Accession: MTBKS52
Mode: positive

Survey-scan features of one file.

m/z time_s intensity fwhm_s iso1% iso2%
688.667 975 6.8e1 8 - -
631.600 975 5.9e1 5 - -
157.083 975 4.6e1 17 - -
513.511 975 2.6e1 3 - -
740.698 975 2.3e1 6 - -
469.920 975 2.1e1 4 - -
725.668 975 1.8e1 3 - -
681.726 975 1.7e1 3 - -
577.553 976 6.2e1 11 - -
265.966 976 5.6e1 9 - -
732.733 976 4.2e1 7 - -
480.448 976 3.8e1 4 - -
531.448 976 3.7e1 4 - -
541.559 976 3.2e1 5 - -
454.430 976 1.7e1 5 - -
614.568 976 6.7e1 4 - -
482.467 976 4.3e1 15 - -
559.498 976 3.1e1 3 - -
510.499 977 6.9e1 7 - -
649.650 977 5.5e1 5 - -
684.652 977 3.9e1 6 - -
528.544 977 2.9e1 4 - -
357.260 977 2.0e1 10 - -
605.589 977 6.8e1 5 - -
563.540 977 4.9e1 11 - -
542.560 977 4.7e1 14 - -
146.983 977 4.7e1 17 - -
587.519 977 4.1e1 5 - -
486.500 977 2.3e1 4 - -
430.916 978 6.7e1 11 - -
633.606 978 5.8e1 5 - -
637.651 978 5.8e1 3 - -
642.591 978 5.3e1 19 - -
663.658 978 5.2e1 12 - -
654.658 978 4.7e1 5 - -
362.923 978 4.4e1 3 - -
484.488 978 4.3e1 10 - -
714.686 978 4.1e1 6 - -
140.995 978 2.1e1 11 - -
338.343 978 4.2e1 16 - -
470.467 978 3.2e1 4 - -
111.519 978 3.0e1 8 - -
500.512 978 2.7e1 5 - -
530.462 978 2.7e1 5 - -
537.898 978 2.3e1 3 - -
147.934 978 2.1e1 4 - -
512.517 979 6.2e1 5 - -
631.588 979 5.6e1 18 - -
645.607 979 4.9e1 3 - -
641.578 979 4.6e1 9 - -
700.667 979 4.2e1 9 - -
521.486 979 3.5e1 8 - -
421.343 979 2.0e1 4 - -
105.956 979 1.6e1 10 - -
559.379 979 1.4e1 7 - -
102.123 979 1.3e1 3 - -
496.486 979 5.4e1 19 - -
718.711 979 5.2e1 4 - -
698.657 979 3.6e1 2 - -
184.989 979 3.4e1 6 - -
544.492 979 3.3e1 12 - -
727.676 979 1.8e1 6 - -
841.795 979 1.5e1 6 - -
751.509 979 1.2e1 6 - -
686.653 980 5.4e1 9 - -
508.484 980 5.3e1 2 - -
708.731 980 3.3e1 4 - -
336.325 980 3.0e1 5 - -
487.360 980 2.9e1 6 - -
355.281 980 2.5e1 3 - -
401.942 980 1.6e1 4 - -
546.502 980 5.9e1 28 - -
586.535 980 4.9e1 5 - -
532.493 980 4.3e1 3 - -
573.523 980 2.8e1 8 - -
571.481 980 2.7e1 7 - -
729.692 980 2.5e1 5 - -
171.151 980 2.3e1 6 - -
609.608 981 6.6e1 14 - -
702.690 981 5.1e1 13 - -
704.701 981 4.1e1 5 - -
498.907 981 2.8e1 3 - -
504.444 981 2.4e1 6 - -
652.658 981 6.7e1 7 - -
614.552 981 6.5e1 5 - -
567.563 981 6.2e1 10 - -
508.479 981 5.5e1 4 - -
637.641 981 5.4e1 5 - -
558.503 981 4.9e1 11 - -
537.518 981 4.5e1 4 - -
716.689 981 3.9e1 10 - -
399.308 981 3.6e1 5 - -
701.662 981 3.4e1 3 - -
103.960 981 2.8e1 6 - -
474.311 981 2.7e1 3 - -
470.472 981 2.4e1 6 - -
661.626 982 6.3e1 7 - -
666.669 982 6.2e1 5 - -
635.617 982 6.1e1 3 - -
645.599 982 4.8e1 3 - -
570.585 982 4.3e1 4 - -
640.581 982 3.7e1 5 - -
518.479 982 2.7e1 6 - -
486.507 982 2.5e1 4 - -
100.511 982 2.4e1 7 - -
768.720 982 2.1e1 4 - -
535.502 982 4.1e1 6 - -
668.612 982 3.9e1 3 - -
598.621 982 3.4e1 7 - -
514.541 982 3.1e1 6 - -
653.678 982 3.0e1 5 - -
503.426 982 2.1e1 4 - -
752.698 982 1.8e1 4 - -
512.512 983 5.6e1 2 - -
563.524 983 5.6e1 5 - -
441.346 983 4.7e1 3 - -
659.628 983 3.8e1 7 - -
541.553 983 3.6e1 6 - -
184.986 983 2.9e1 5 - -
507.475 983 2.6e1 10 - -
384.343 983 1.8e1 3 - -
557.465 983 1.6e1 4 - -
612.632 983 4.7e1 4 - -
587.532 983 4.4e1 4 - -
693.702 983 2.7e1 8 - -
757.717 983 1.7e1 5 - -
674.655 984 6.3e1 8 - -
600.548 984 5.7e1 6 - -
549.514 984 5.1e1 13 - -
675.648 984 5.0e1 4 - -
881.625 984 3.4e1 3 - -
641.564 984 3.4e1 6 - -
613.547 984 2.8e1 6 - -
533.485 984 2.8e1 5 - -
383.302 984 2.7e1 3 - -
481.464 984 1.6e1 5 - -
619.594 984 6.9e1 32 - -
579.571 984 5.9e1 8 - -
628.576 984 5.9e1 12 - -
575.533 984 4.8e1 6 - -
525.526 984 3.7e1 8 - -
570.597 984 3.6e1 5 - -
732.747 984 2.5e1 4 - -
519.464 984 2.5e1 3 - -
748.758 984 2.4e1 5 - -
685.425 984 1.9e1 6 - -
442.346 984 1.4e1 3 - -
526.533 985 7.2e1 2 - -
591.559 985 6.9e1 11 - -
635.629 985 6.4e1 9 - -
494.466 985 4.5e1 6 - -
698.656 985 4.3e1 3 - -
558.486 985 3.2e1 4 - -
728.703 985 2.9e1 11 - -
509.492 985 2.6e1 3 - -
832.627 985 2.4e1 4 - -
105.955 985 1.5e1 4 - -
673.878 985 1.5e1 5 - -
621.611 985 7.4e1 16 - -
609.601 985 6.0e1 5 - -
676.679 985 5.8e1 3 - -
589.534 985 5.4e1 4 - -
837.597 985 3.6e1 4 - -
443.337 985 3.1e1 6 - -
730.710 985 3.0e1 8 - -
513.517 985 2.5e1 6 - -
478.425 985 2.2e1 3 - -
493.445 985 2.1e1 4 - -
707.494 985 1.5e1 15 - -
265.963 986 6.5e1 13 - -
672.640 986 5.9e1 9 - -
666.692 986 5.3e1 5 - -
687.649 986 4.6e1 8 - -
572.509 986 4.5e1 6 - -
498.496 986 4.5e1 6 - -
686.660 986 4.2e1 8 - -
157.084 986 4.1e1 12 - -
718.717 986 4.1e1 12 - -
634.873 986 3.0e1 9 - -
613.558 986 2.8e1 4 - -
575.408 986 2.0e1 6 - -
479.446 986 1.6e1 3 - -
644.613 986 7.6e1 9 - -
658.613 986 6.7e1 8 - -
651.654 986 5.8e1 5 - -
720.722 986 3.3e1 3 - -
639.672 986 2.6e1 5 - -
143.068 986 2.3e1 17 - -
557.454 986 1.8e1 5 - -
750.749 986 1.8e1 3 - -
690.688 987 5.8e1 9 60 -
561.516 987 4.7e1 20 - -
157.086 987 4.4e1 12 - -
441.342 987 4.2e1 4 - -
793.565 987 4.1e1 4 - -
469.915 987 2.2e1 4 - -
595.597 987 7.5e1 10 - -
593.574 987 7.4e1 10 - -
510.499 987 5.9e1 4 - -
541.558 987 3.2e1 3 - -
478.444 987 2.2e1 7 - -
503.429 987 2.1e1 9 - -
638.652 988 7.1e1 8 - -
603.565 988 6.6e1 7 - -
512.525 988 5.1e1 6 - -
612.534 988 4.1e1 4 - -
566.893 988 3.9e1 14 - -
519.472 988 3.1e1 3 - -
715.688 988 3.1e1 5 - -
655.588 988 3.0e1 6 - -
355.286 988 2.4e1 8 - -
497.491 988 2.2e1 8 - -
597.508 988 1.8e1 3 - -
147.935 988 1.3e1 4 - -
617.578 988 6.3e1 12 - -
563.534 988 5.6e1 4 - -
508.482 988 4.9e1 6 - -
535.496 988 3.8e1 7 - -
720.729 988 3.1e1 5 - -
105.958 988 1.5e1 2 - -
684.632 989 5.2e1 5 - -
532.478 989 4.5e1 9 - -
668.606 989 3.9e1 4 - -
640.680 989 2.9e1 15 - -
399.316 989 2.6e1 4 - -
186.148 989 1.7e1 7 - -
633.599 989 7.1e1 3 - -
623.625 989 5.2e1 5 - -
689.662 989 5.1e1 9 - -
656.607 989 4.8e1 5 - -
421.337 989 2.7e1 8 - -
537.911 989 2.0e1 7 - -
725.689 989 1.8e1 6 - -
149.935 989 1.7e1 3 - -
619.590 990 6.9e1 4 - -
609.613 990 6.8e1 7 - -
512.513 990 6.5e1 6 36 -
510.505 990 6.2e1 12 - -
522.497 990 6.8e1 6 - -
680.698 990 4.6e1 5 - -
575.528 990 4.6e1 7 - -
714.691 990 3.8e1 4 - -
712.669 990 3.3e1 9 - -
559.501 990 2.9e1 6 - -
509.483 990 2.8e1 4 - -
573.523 990 2.7e1 3 - -
666.815 990 1.4e1 5 - -
678.677 991 6.7e1 15 - -
705.517 991 4.0e1 5 - -
838.829 991 1.8e1 5 - -
553.548 991 5.6e1 9 - -
614.559 991 5.5e1 4 - -
600.552 991 5.2e1 4 - -
535.506 991 5.0e1 13 - -
629.575 991 4.6e1 10 - -
443.333 991 3.7e1 10 - -
103.957 991 3.2e1 29 - -
531.365 991 1.5e1 4 - -
483.456 991 1.5e1 5 - -
526.530 992 6.7e1 16 - -
688.665 992 6.3e1 9 - -
690.679 992 5.8e1 5 - -
645.616 992 4.5e1 3 - -
587.540 992 4.5e1 4 - -
498.501 992 4.4e1 10 - -
670.614 992 4.1e1 3 - -
139.991 992 1.7e1 12 - -
105.956 992 1.3e1 8 - -
635.619 992 5.8e1 5 - -
631.581 992 4.8e1 4 - -
700.670 992 4.1e1 3 - -
758.743 992 3.4e1 6 - -
556.578 992 3.3e1 3 - -
528.551 992 3.3e1 6 - -
487.376 992 3.3e1 5 - -
712.680 992 2.8e1 4 - -
766.728 992 2.2e1 8 - -
616.581 993 7.7e1 4 - -
603.554 993 5.4e1 4 - -
549.515 993 5.0e1 17 - -
685.638 993 3.4e1 6 - -
566.876 993 3.4e1 4 - -
639.660 993 3.3e1 5 - -
707.705 993 2.5e1 5 - -
726.671 993 2.1e1 6 - -
313.237 993 2.1e1 4 - -
143.068 993 1.9e1 14 - -
663.442 993 1.9e1 4 - -
124.088 993 1.1e1 8 - -
520.494 993 5.4e1 5 - -
675.648 993 5.3e1 4 - -
486.503 993 2.1e1 5 - -
265.964 994 7.3e1 10 - -
579.562 994 6.7e1 7 - -
362.931 994 6.3e1 12 - -
642.604 994 5.0e1 7 - -
498.901 994 4.1e1 10 - -
544.481 994 2.9e1 5 - -
170.101 994 2.2e1 5 - -
505.453 994 1.9e1 6 - -
609.606 994 7.7e1 5 - -
656.607 994 6.4e1 6 - -
565.555 994 6.3e1 4 - -
600.546 994 6.1e1 3 - -
611.193 994 3.4e1 5 - -
492.441 994 2.3e1 6 - -
571.590 994 2.0e1 5 - -
605.919 994 1.9e1 7 - -
567.563 995 6.0e1 7 - -
510.498 995 5.4e1 4 - -
610.179 995 5.2e1 8 - -
487.366 995 3.8e1 12 - -
703.676 995 3.3e1 8 - -
482.473 995 3.1e1 4 - -
613.184 995 1.7e1 3 - -
581.582 995 6.5e1 5 - -
661.624 995 5.8e1 6 - -
686.647 995 5.4e1 12 - -
671.626 995 4.9e1 16 - -
506.472 995 4.6e1 9 - -
514.527 995 2.8e1 6 - -
624.209 995 2.5e1 4 - -
147.934 995 1.9e1 4 - -
638.652 996 6.5e1 6 - -
540.544 996 6.5e1 5 - -
649.631 996 6.1e1 12 - -
556.567 996 4.3e1 5 - -
669.610 996 3.6e1 3 - -
533.492 996 3.1e1 4 - -
469.923 996 2.9e1 6 - -
326.875 996 2.6e1 5 - -
725.673 996 1.5e1 4 - -
445.315 996 1.2e1 3 - -
616.573 996 7.3e1 4 - -
591.564 996 6.7e1 11 - -
603.565 996 5.8e1 7 - -
534.504 996 5.5e1 4 - -
146.983 996 4.3e1 18 - -
673.639 996 3.8e1 3 - -
700.674 996 3.6e1 3 - -
729.693 996 2.2e1 6 - -
509.491 996 2.1e1 3 - -
338.345 997 4.3e1 6 - -
687.657 997 3.6e1 5 - -
497.502 997 2.0e1 7 - -
327.244 997 1.4e1 3 - -
560.517 997 6.6e1 20 - -
627.556 997 4.1e1 4 - -
716.700 997 4.1e1 19 - -
129.989 997 3.6e1 31 - -
640.570 997 3.0e1 6 - -
600.558 998 5.5e1 9 - -
617.576 998 5.4e1 4 - -
551.527 998 5.3e1 4 - -
665.660 998 4.8e1 10 - -
639.649 998 3.8e1 5 - -
611.627 998 3.6e1 5 - -
498.910 998 3.4e1 4 - -
802.786 998 2.1e1 7 - -
721.726 998 2.0e1 3 - -
493.448 998 1.9e1 4 - -
102.133 998 1.5e1 6 - -
593.583 999 7.6e1 29 - -
649.641 999 6.6e1 10 - -
661.636 999 4.7e1 11 - -
584.607 999 3.9e1 4 - -
583.610 999 3.2e1 4 - -
685.622 999 2.4e1 4 - -
149.932 999 2.0e1 11 - -
473.358 999 1.9e1 4 - -
136.019 999 1.8e1 4 - -
197.978 999 1.2e1 3 - -
589.542 999 5.0e1 9 - -
397.327 999 4.4e1 4 - -
659.631 999 4.2e1 4 - -
441.351 999 4.0e1 5 - -
469.933 999 3.5e1 6 - -
696.631 999 2.5e1 4 - -
740.672 999 1.9e1 4 - -
516.455 999 1.8e1 8 - -
581.578 1000 6.6e1 6 - -
647.619 1000 6.1e1 14 - -
512.520 1000 5.1e1 7 - -
528.543 1000 2.6e1 4 - -
556.467 1000 2.1e1 6 - -
399.305 1000 3.9e1 6 - -
700.667 1000 3.7e1 2 - -
102.088 1000 2.9e1 5 - -
170.095 1000 1.8e1 3 - -
735.737 1000 1.7e1 5 - -
674.653 1001 6.8e1 14 - -
522.498 1001 6.0e1 5 - -
167.032 1001 3.5e1 5 - -
422.335 1001 3.5e1 5 - -
573.512 1001 3.4e1 5 - -
683.600 1001 3.2e1 5 - -
482.462 1001 3.1e1 6 - -
545.476 1001 2.2e1 7 - -
408.350 1001 1.7e1 5 - -
646.616 1001 7.6e1 3 - -
